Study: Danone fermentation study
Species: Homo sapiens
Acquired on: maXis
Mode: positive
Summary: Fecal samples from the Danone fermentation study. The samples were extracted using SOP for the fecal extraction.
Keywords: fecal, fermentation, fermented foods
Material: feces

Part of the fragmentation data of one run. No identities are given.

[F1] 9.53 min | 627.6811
vs (over 50%): [81.0605 / 99.1174 / 117.1365 / 175.2011 / 186.1960 / 215.2267 / 247.9261 / 267.2780 / 273.2896 / 305.9856 / 389.3984 / 447.4680 / 505.5242 / 627.6846]

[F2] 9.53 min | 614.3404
vs (over 50%): [108.1263 / 117.1361 / 215.2312 / 233.2648]
s (15 to 50%): [115.1179 / 137.1591 / 166.1907 / 175.2004 / 186.1932 / 195.2237 / 273.2960 / 389.4020 / 447.4632 / 505.5305]

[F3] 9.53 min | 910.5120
vs (over 50%): [87.0764 / 99.1178 / 101.1344 / 117.1347 / 175.2003 / 233.2616 / 291.3279]
s (15 to 50%): [115.1181 / 137.1583 / 157.1795 / 159.1984 / 204.2327 / 262.2977 / 320.3615]

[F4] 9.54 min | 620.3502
vs (over 50%): [117.1352 / 247.9245 / 389.3994 / 409.4269 / 447.4601 / 467.4882 / 505.5285]
s (15 to 50%): [115.1179 / 186.1932 / 233.2624 / 273.2899 / 438.4515 / 496.5216 / 563.5903]

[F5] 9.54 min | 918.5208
vs (over 50%): [117.1352 / 175.1998 / 244.2607 / 273.2906 / 563.5924 / 621.6560 / 679.7192 / 916.9687]
s (15 to 50%): [101.1347 / 233.2650 / 331.3504 / 447.4619 / 737.7922 / 795.8450]

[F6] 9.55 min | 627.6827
vs (over 50%): [81.0617 / 99.1186 / 117.1360 / 175.2007 / 186.1950 / 190.9730 / 215.2278 / 247.9257 / 438.4534 / 438.9569 / 447.4603 / 505.5279 / 563.5944 / 621.6550]

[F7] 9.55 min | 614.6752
vs (over 50%): [108.1268 / 117.1361 / 137.1581]
s (15 to 50%): [99.1171 / 115.1181 / 157.1849 / 166.1909 / 175.2013 / 186.1944 / 233.2608 / 273.2906 / 447.4649 / 505.5327 / 611.6301]

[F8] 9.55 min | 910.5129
vs (over 50%): [117.1353 / 175.1991 / 233.2634 / 262.2941]
s (15 to 50%): [87.0773 / 99.1172 / 101.1346 / 108.1260 / 115.1206 / 157.1808 / 159.1991 / 291.3279 / 292.3297 / 349.3940]

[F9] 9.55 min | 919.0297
vs (over 50%): [99.1181 / 117.1359 / 215.2282 / 233.2632 / 244.2578 / 273.2917 / 302.3241 / 389.4082 / 505.5274 / 621.6579 / 679.7220 / 737.7804 / 916.9714 / 917.4751]

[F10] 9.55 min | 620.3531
vs (over 50%): [81.0616 / 99.1176 / 117.1358 / 186.1973 / 215.2271 / 233.2626 / 247.9252 / 248.2596 / 380.3896 / 389.3959 / 409.4253 / 438.4544 / 447.4649 / 563.5898]

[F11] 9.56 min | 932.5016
vs (over 50%): [932.5015]
s (15 to 50%): [929.5193]
m (4 to 15%): [930.0253 / 930.5254]
w (up to 4%): [117.1362 / 389.4039 / 447.4649 / 505.5282 / 563.5926 / 621.6554 / 679.7218 / 737.7812 / 795.8536 / 853.9116]

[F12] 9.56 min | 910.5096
vs (over 50%): [115.1183 / 117.1345 / 175.1986]
s (15 to 50%): [87.0766 / 99.1181 / 108.1270 / 157.1812 / 166.1899 / 204.2351 / 215.2424 / 233.2641 / 262.2949 / 291.3268 / 349.3885]

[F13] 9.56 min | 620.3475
vs (over 50%): [81.0619 / 117.1357 / 186.1962 / 247.9245 / 267.2787 / 273.2884 / 380.3913 / 409.4252 / 438.4577 / 438.9581 / 447.4633 / 467.4887 / 505.5237]
s (15 to 50%): [389.4001]

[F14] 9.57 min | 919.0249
vs (over 50%): [117.1354 / 175.1994 / 233.2639 / 244.2586 / 273.2917 / 389.4019 / 447.4630 / 505.5292 / 621.6544 / 679.7226 / 737.7780 / 795.8457 / 916.9717 / 917.4659]

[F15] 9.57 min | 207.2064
vs (over 50%): [165.1763]
s (15 to 50%): [124.1352 / 148.1440]
m (4 to 15%): [83.0930 / 149.1455 / 166.1606]
w (up to 4%): [123.8872 / 125.1342 / 167.1600]

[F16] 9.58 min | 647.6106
vs (over 50%): [337.2334 / 647.6144]
m (4 to 15%): [115.1173 / 162.9698 / 175.2009 / 338.2361 / 629.0016]
w (up to 4%): [157.0480 / 180.9901 / 233.2703 / 239.0287 / 320.8016 / 629.3364 / 644.1866]

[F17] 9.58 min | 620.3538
vs (over 50%): [99.1178 / 117.1359 / 175.2007 / 186.1950 / 215.2269 / 247.9221 / 248.2613 / 389.4013 / 409.4218 / 447.4631 / 505.5297 / 563.5881]
s (15 to 50%): [313.3195 / 467.4857]

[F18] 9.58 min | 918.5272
vs (over 50%): [99.1181 / 117.1352 / 175.1984 / 244.2577 / 273.2909 / 302.3235 / 447.4666 / 563.5953 / 621.6525 / 679.7225 / 737.7824 / 916.9723]
s (15 to 50%): [795.8477 / 853.9089]

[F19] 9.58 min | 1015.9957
vs (over 50%): [931.9997 / 932.5022 / 933.0009]
s (15 to 50%): [933.5002]
m (4 to 15%): [931.9080 / 934.0007 / 934.5112 / 1011.5399 / 1012.0402]
w (up to 4%): [87.0789 / 175.2008 / 337.2304 / 930.9859 / 931.4948]

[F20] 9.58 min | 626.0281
vs (over 50%): [117.1353 / 186.1944 / 247.9253 / 248.2574 / 267.2757 / 305.9901 / 389.4020 / 409.4245 / 447.4641 / 467.4829 / 505.5269 / 563.5915 / 621.6643]
s (15 to 50%): [81.0620]

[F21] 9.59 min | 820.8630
vs (over 50%): [820.8655]
s (15 to 50%): [818.3970 / 818.8937]
m (4 to 15%): [99.1172 / 117.1358 / 157.1869 / 206.2170 / 235.2548 / 337.2325 / 798.8550 / 816.8546 / 817.8917]
w (up to 4%): [233.2674 / 291.3346]

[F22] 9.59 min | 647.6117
vs (over 50%): [337.2327]
s (15 to 50%): [338.2373 / 647.6094]
w (up to 4%): [81.0645 / 115.1170 / 239.8858 / 252.2663 / 302.8304 / 316.0549 / 325.3374 / 481.4210 / 514.4662 / 629.0076 / 644.7252]

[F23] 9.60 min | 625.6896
vs (over 50%): [81.0604 / 99.1183 / 117.1353 / 186.1984 / 267.2780 / 305.9943 / 389.3968 / 438.4560 / 447.4615 / 467.4870 / 505.5264 / 621.6564]
s (15 to 50%): [215.2302 / 325.3458]

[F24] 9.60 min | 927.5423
vs (over 50%): [117.1352 / 389.4004 / 447.4625 / 505.5308 / 563.5937 / 621.6553 / 679.7207 / 737.7833 / 795.8514 / 853.9110]
s (15 to 50%): [87.0761 / 175.1991 / 564.5945 / 738.7855]

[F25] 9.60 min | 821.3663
vs (over 50%): [821.3683]
s (15 to 50%): [215.2463 / 818.3896 / 818.8863]
m (4 to 15%): [99.1193 / 117.1360 / 157.1833 / 206.2171 / 233.2570 / 235.2494 / 337.2273 / 338.2423 / 797.8617 / 819.3854]

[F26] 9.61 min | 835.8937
vs (over 50%): [835.8881]
s (15 to 50%): [337.2312 / 833.4154]
m (4 to 15%): [87.0775 / 99.1197 / 118.1389 / 157.1763 / 302.8172 / 322.3456 / 783.1580 / 783.8241 / 784.5016 / 833.9008 / 833.9462]

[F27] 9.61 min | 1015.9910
vs (over 50%): [931.9980 / 932.5005 / 933.0052]
s (15 to 50%): [933.5051]
m (4 to 15%): [337.2252 / 930.9739 / 931.4766 / 932.4131 / 934.0012 / 934.0366 / 934.5038 / 1012.0414]
w (up to 4%): [365.2683 / 1012.5435]

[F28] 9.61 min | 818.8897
vs (over 50%): [815.3540 / 815.8556 / 818.8878]
s (15 to 50%): [99.1190 / 101.1094 / 157.1834 / 215.2527 / 545.5734 / 769.3217 / 797.8453 / 798.3666 / 814.8414 / 816.3735 / 816.8701]

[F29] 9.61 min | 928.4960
vs (over 50%): [87.0771 / 117.1350 / 389.4030 / 447.4619 / 505.5240 / 563.5918 / 621.6478 / 679.7138 / 680.7242 / 737.7847 / 795.8438 / 853.9104]
s (15 to 50%): [911.9711 / 928.4978]

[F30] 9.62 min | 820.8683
vs (over 50%): [820.8667]
s (15 to 50%): [818.3933 / 818.8890]
m (4 to 15%): [99.1184 / 117.1349 / 157.1816 / 206.2138 / 235.2501 / 337.2316 / 338.2439 / 797.8453]
w (up to 4%): [81.0603 / 177.1883 / 293.3190]

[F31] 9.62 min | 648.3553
vs (over 50%): [337.2326]
s (15 to 50%): [648.3557]
m (4 to 15%): [338.2363 / 646.6988]
w (up to 4%): [81.0619 / 87.0773 / 267.2823 / 336.2103 / 347.7506 / 505.5355 / 629.6605 / 640.3386 / 644.7000 / 645.6614]

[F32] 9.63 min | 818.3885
vs (over 50%): [814.8449 / 815.3538 / 815.8596 / 818.3864]
s (15 to 50%): [99.1180 / 117.1411 / 337.2296 / 726.1195 / 740.2872 / 797.8663 / 798.8550 / 816.3661 / 816.8731]
m (4 to 15%): [81.0612]

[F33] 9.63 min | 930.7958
vs (over 50%): [930.7993]
s (15 to 50%): [928.3174 / 928.8246]
m (4 to 15%): [87.0598 / 117.1140 / 447.3769 / 505.4321 / 563.4859 / 621.5349 / 622.5386 / 679.5864 / 737.6455 / 795.6960 / 853.7554]

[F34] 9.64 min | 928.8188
vs (over 50%): [87.0610 / 737.6465 / 795.6892 / 907.7804 / 908.2856 / 928.8229]
s (15 to 50%): [117.1130 / 157.1503 / 273.2354 / 447.3748 / 505.4283 / 563.4762 / 621.5333 / 679.5862]

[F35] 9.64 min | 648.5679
vs (over 50%): [337.1690]
s (15 to 50%): [648.5641]
m (4 to 15%): [247.8758 / 337.1251 / 338.1706 / 646.5339 / 646.5730]
w (up to 4%): [115.1016 / 117.1183 / 213.1518 / 267.2251 / 503.4072 / 645.6282]

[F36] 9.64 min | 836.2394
vs (over 50%): [836.2350]
s (15 to 50%): [117.1130 / 833.2426 / 833.7601]
m (4 to 15%): [273.2614 / 337.1697 / 783.3370 / 783.6804 / 784.0245 / 784.6607 / 815.2278 / 833.7141 / 834.2553 / 834.3104]

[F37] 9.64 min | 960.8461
vs (over 50%): [960.8456]
m (4 to 15%): [87.0611 / 99.0969 / 117.1118 / 337.1769 / 406.8581 / 447.3766 / 737.6323 / 930.7955 / 957.3649 / 957.8486 / 958.1745 / 958.3627 / 958.8906]

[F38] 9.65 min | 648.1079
vs (over 50%): [337.1040 / 648.1100]
s (15 to 50%): [338.1084]
m (4 to 15%): [117.0926 / 186.1226 / 325.2200 / 646.4413]
w (up to 4%): [175.1353 / 247.8312 / 321.1942 / 409.7637 / 467.3188 / 641.4556 / 646.1254]

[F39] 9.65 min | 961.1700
vs (over 50%): [961.1707]
s (15 to 50%): [959.6560]
m (4 to 15%): [117.0890 / 175.1305 / 795.5468 / 957.1681 / 957.6673 / 958.2034 / 958.6943 / 959.1744]
w (up to 4%): [81.0327 / 337.0935 / 679.4642 / 873.6060]

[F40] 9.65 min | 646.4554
vs (over 50%): [337.1054]
s (15 to 50%): [117.0919 / 215.1446]
m (4 to 15%): [101.0966 / 157.1212 / 244.1638 / 273.1929 / 287.1972 / 305.8732 / 331.2153 / 383.2635 / 447.2965 / 563.3834 / 643.4937]

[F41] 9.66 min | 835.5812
vs (over 50%): [835.5739]
m (4 to 15%): [87.0452 / 157.1202 / 264.1866 / 337.1006 / 782.8594 / 783.1881 / 783.5341 / 833.1013 / 833.6006]
w (up to 4%): [99.0793 / 117.0934 / 145.1006 / 325.2204]

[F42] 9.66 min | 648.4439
vs (over 50%): [337.1050 / 648.4424]
m (4 to 15%): [101.0968 / 117.0915 / 233.1741 / 338.1105 / 380.2433 / 447.2935 / 646.4550]
w (up to 4%): [115.0752 / 175.1364 / 247.8318 / 563.3768 / 646.9410]

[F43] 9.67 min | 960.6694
vs (over 50%): [960.6656]
m (4 to 15%): [337.1041 / 621.4272 / 795.5507 / 958.1938 / 958.6851]
w (up to 4%): [99.0827 / 117.0940 / 447.2971 / 563.3664 / 679.4478 / 853.5886 / 957.1899 / 957.6760]

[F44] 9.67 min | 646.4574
vs (over 50%): [337.1059]
m (4 to 15%): [81.0326 / 87.0437 / 117.0890 / 157.1219 / 215.1446 / 233.1759 / 244.1689 / 267.1758 / 273.1767 / 325.2238 / 363.9167 / 466.2926 / 640.7814]

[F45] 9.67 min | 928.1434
vs (over 50%): [87.0444 / 907.6137 / 928.1430]
s (15 to 50%): [117.0947 / 203.1271 / 621.4208 / 679.4694 / 737.4921 / 738.5108 / 908.1196 / 908.6176 / 909.1216 / 925.6671 / 926.1614]

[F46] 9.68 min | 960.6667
vs (over 50%): [960.6688]
s (15 to 50%): [958.6942]
m (4 to 15%): [958.1880]
w (up to 4%): [87.0454 / 117.0905 / 157.1225 / 175.1329 / 233.1721 / 337.1077 / 447.2914 / 679.4695 / 853.5808 / 957.1762 / 957.6794]

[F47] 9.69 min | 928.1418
vs (over 50%): [928.1451]
s (15 to 50%): [87.0443 / 117.0929 / 907.6126 / 908.1198 / 925.6636 / 926.1642]
m (4 to 15%): [389.2502 / 679.4626 / 843.5449 / 879.0980 / 908.6181 / 924.1270 / 924.6399]

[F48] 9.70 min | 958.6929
vs (over 50%): [958.6888]
s (15 to 50%): [505.3335 / 563.3770 / 679.4599 / 737.4937 / 795.5465 / 853.5939]
m (4 to 15%): [117.0929 / 233.1787 / 447.2917 / 738.5068 / 911.6368 / 956.2250 / 957.1880]

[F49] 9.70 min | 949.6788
vs (over 50%): [117.0901 / 945.6415 / 946.1451 / 946.6490]
s (15 to 50%): [115.0759 / 175.1319 / 273.1859 / 302.2105 / 447.2941 / 621.4130 / 679.4656 / 795.5419 / 923.1376 / 947.1542]

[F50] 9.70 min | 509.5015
vs (over 50%): [254.2470 / 282.2799 / 509.5059]
s (15 to 50%): [142.9390 / 255.2500]
m (4 to 15%): [107.9675 / 135.0811 / 243.2400 / 272.2809 / 283.3013 / 299.3058 / 310.3114 / 327.3284 / 369.9906]

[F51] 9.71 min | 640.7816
vs (over 50%): [638.0908 / 638.4255]
s (15 to 50%): [81.0300 / 117.0906 / 215.1434 / 228.8164 / 233.1716 / 247.1618 / 247.8317 / 267.1748 / 380.2467 / 447.2989 / 505.3369 / 638.7634]

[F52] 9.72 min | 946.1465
vs (over 50%): [946.1458]
s (15 to 50%): [101.0975 / 115.0744 / 117.0904 / 175.1318 / 244.1669 / 273.1859 / 389.2478 / 621.4165 / 737.4893 / 853.5822 / 943.1593 / 943.6724 / 944.1720]

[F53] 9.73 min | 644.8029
vs (over 50%): [81.0310 / 117.0913 / 175.1321 / 186.1251 / 247.8283 / 267.1777 / 273.1844 / 380.2495 / 389.2529 / 438.2906 / 447.2911 / 505.3376 / 563.3746 / 621.4141]

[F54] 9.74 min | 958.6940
vs (over 50%): [958.6940]
s (15 to 50%): [117.0914 / 447.2914 / 505.3298 / 563.3810 / 621.4214 / 679.4682 / 737.5045 / 795.5434 / 853.5884 / 956.2162]
m (4 to 15%): [175.1350 / 738.5029 / 911.6327]

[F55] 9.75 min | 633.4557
vs (over 50%): [99.0800 / 108.0857 / 117.0904 / 233.1704 / 505.3401 / 631.4039]
s (15 to 50%): [81.0301 / 175.1321 / 195.1497 / 215.1495 / 234.1785 / 273.1824 / 563.3790 / 630.0967]

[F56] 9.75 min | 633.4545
vs (over 50%): [87.0446 / 117.0930]
s (15 to 50%): [81.0326 / 108.0846 / 115.0728 / 157.1251 / 166.1334 / 175.1338 / 186.1238 / 195.1529 / 196.1514 / 233.1758 / 447.2928 / 563.3687]

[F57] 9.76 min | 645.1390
vs (over 50%): [117.0897 / 186.1255 / 233.1770 / 247.8274 / 267.1763 / 305.8741 / 389.2520 / 409.2697 / 438.2858 / 447.2944 / 467.3096 / 505.3370 / 563.3783 / 621.4199]

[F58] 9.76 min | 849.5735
vs (over 50%): [849.5749]
s (15 to 50%): [847.0956 / 847.6031]
m (4 to 15%): [142.9416 / 168.1106 / 370.2814 / 826.5803 / 827.0826 / 827.5692 / 846.5972 / 846.9676]
w (up to 4%): [87.0449 / 233.1696 / 806.5435]

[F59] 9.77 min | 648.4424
vs (over 50%): [648.4435]
m (4 to 15%): [337.1050]
w (up to 4%): [99.0801 / 117.0906 / 186.1239 / 215.1458 / 247.8316 / 267.1774 / 305.8742 / 325.2211 / 447.2915 / 563.3747 / 646.4561 / 646.7899]

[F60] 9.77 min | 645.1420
vs (over 50%): [99.0810 / 117.0919 / 186.1254 / 247.8300 / 267.1766 / 305.8707 / 389.2481 / 409.2670 / 438.7891 / 447.2916 / 467.3109 / 505.3337 / 563.3743 / 621.4188]
